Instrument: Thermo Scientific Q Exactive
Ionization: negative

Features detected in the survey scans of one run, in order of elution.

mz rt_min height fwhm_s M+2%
293.962 5.03 1.1e5 23 -
144.975 5.03 5.9e4 12 -
119.947 5.04 1.3e5 34 -
145.971 5.04 7.5e4 11 -
225.015 5.05 3.5e5 20 -
222.015 5.05 1.7e5 50 -
200.023 5.05 1.1e5 59 -
213.015 5.05 6.1e4 14 -
100.986 5.05 4.9e4 20 -
101.981 5.06 1.0e5 19 -
177.092 5.06 4.1e4 55 -
172.958 5.07 8.1e4 22 -
118.994 5.08 1.7e5 17 -
140.964 5.08 8.6e4 38 -
183.037 5.08 8.5e4 14 -
248.977 5.08 6.6e4 26 -
176.983 5.08 5.4e4 31 -
213.186 5.09 7.2e4 93 -
138.020 5.10 3.9e5 175 -
224.165 5.10 7.6e4 68 -
271.228 5.10 4.8e4 30 -
293.176 5.11 3.1e5 16 -
124.984 5.11 2.9e5 22 -
183.004 5.12 2.1e5 75 -
116.112 5.12 1.9e5 12 -
235.181 5.12 9.9e4 63 -
126.056 5.12 9.8e4 176 -
211.946 5.12 9.4e4 11 -
184.032 5.12 7.3e4 4 -
199.170 5.13 3.2e5 71 -
165.040 5.13 9.2e4 5 -
227.165 5.13 5.7e4 14 -
253.144 5.14 1.2e5 11 -
213.149 5.14 8.3e4 9 -
199.134 5.15 7.4e4 9 -
270.207 5.15 6.4e4 4 -
241.144 5.16 5.7e4 7 -
116.112 5.17 2.2e5 4 -
171.103 5.17 2.1e5 174 -
119.076 5.17 2.1e5 11 -
